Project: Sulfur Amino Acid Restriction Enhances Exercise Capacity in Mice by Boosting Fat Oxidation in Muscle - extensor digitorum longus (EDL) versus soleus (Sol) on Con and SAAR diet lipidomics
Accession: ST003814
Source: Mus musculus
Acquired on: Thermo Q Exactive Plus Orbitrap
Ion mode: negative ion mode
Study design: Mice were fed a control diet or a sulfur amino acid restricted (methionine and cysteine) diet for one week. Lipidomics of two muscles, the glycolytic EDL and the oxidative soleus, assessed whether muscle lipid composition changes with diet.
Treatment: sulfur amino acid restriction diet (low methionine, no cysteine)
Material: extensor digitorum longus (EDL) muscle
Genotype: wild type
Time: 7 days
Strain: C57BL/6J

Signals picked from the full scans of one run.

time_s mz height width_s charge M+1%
881 572.481 6.0e4 7 - -
881 926.522 6.0e4 7 - -
881 219.845 5.4e4 42 - -
881 225.113 4.6e4 45 - -
881 651.604 4.1e4 8 - -
881 221.842 3.6e4 6 - -
882 423.421 9.3e4 42 - -
882 977.579 8.6e4 11 1 44
882 411.384 8.5e4 34 - -
882 936.535 7.4e4 11 - -
882 283.119 4.7e4 30 - -
882 366.271 3.9e4 25 - -
882 313.129 3.5e4 24 - -
883 863.598 5.6e4 18 - -
883 803.653 5.4e4 8 - -
883 286.000 5.0e4 10 - -
883 243.087 4.6e4 52 - -
883 331.176 4.0e4 28 - -
883 283.155 3.8e4 7 - -
885 926.566 1.1e5 10 1 65
885 239.092 5.1e4 59 - -
885 375.181 5.0e4 41 - -
885 343.140 4.0e4 18 - -
885 343.213 3.7e4 13 - -
885 379.156 3.1e4 10 - -
886 806.488 7.2e4 8 - -
886 854.592 7.2e4 8 - -
886 912.534 5.4e4 8 - -
886 674.548 4.8e4 7 - -
886 789.635 4.4e4 21 - -
888 918.623 7.1e4 10 - -
888 904.287 6.2e4 6 - -
888 953.578 4.6e4 10 - -
890 271.192 3.6e4 10 - -
892 802.670 7.0e4 11 - -
892 251.129 4.0e4 41 - -
892 327.145 3.9e4 61 - -
892 371.171 3.8e4 15 - -
893 983.874 1.0e5 17 1 63
893 760.296 8.6e4 28 - -
893 858.596 8.4e4 20 - -
893 598.497 7.4e4 7 - -
893 834.605 7.0e4 30 - -
893 663.969 5.9e4 289 - -
893 736.220 5.3e4 28 - -
893 770.661 5.1e4 7 - -
893 982.773 5.1e4 18 - -
893 881.665 4.8e4 11 - -
893 301.166 4.6e4 42 - -
893 297.135 4.4e4 17 - -
893 773.640 4.3e4 11 - -
893 710.649 4.0e4 20 - -
893 259.082 4.0e4 34 - -
893 411.348 3.6e4 10 - -
893 747.257 3.5e4 17 - -
895 802.596 1.1e5 11 - -
895 914.329 1.0e5 14 - -
895 793.625 1.0e5 11 1 47
895 684.604 9.6e4 11 - -
895 625.517 9.1e4 8 - -
895 890.465 8.4e4 11 - -
895 811.588 7.6e4 27 - -
895 667.599 7.6e4 17 - -
895 357.192 7.0e4 81 - -
895 968.884 6.8e4 15 - -
895 269.140 6.6e4 87 - -
895 950.768 6.4e4 37 - -
895 865.671 5.9e4 58 - -
895 977.628 5.6e4 20 - -
895 908.457 5.5e4 11 - -
895 461.239 5.5e4 45 - -
895 754.579 5.1e4 24 - -
895 827.515 5.0e4 11 - -
895 383.353 4.9e4 10 - -
895 312.299 4.8e4 28 - -
895 253.145 4.8e4 21 - -
895 387.203 4.7e4 203 - -
895 331.140 4.5e4 34 - -
895 624.576 4.4e4 38 - -
896 796.596 8.4e4 17 - -
896 993.789 6.4e4 67 1 70
896 964.505 6.0e4 8 - -
896 273.098 5.9e4 154 - -
896 295.155 5.5e4 47 - -
896 837.637 5.2e4 21 - -
896 403.197 4.9e4 49 - -
896 777.628 4.6e4 22 - -
896 343.176 4.4e4 20 - -
896 461.312 4.3e4 42 - -
897 686.569 1.1e5 81 - -
897 763.285 6.8e4 8 - -
897 404.104 6.3e4 21 - -
897 761.944 6.2e4 10 - -
897 674.513 6.2e4 8 - -
897 257.176 5.1e4 23 - -
897 207.103 4.4e4 21 - -
897 220.147 4.4e4 17 - -
897 298.247 4.4e4 21 - -
897 429.213 4.1e4 7 - -
897 283.155 4.0e4 14 - -
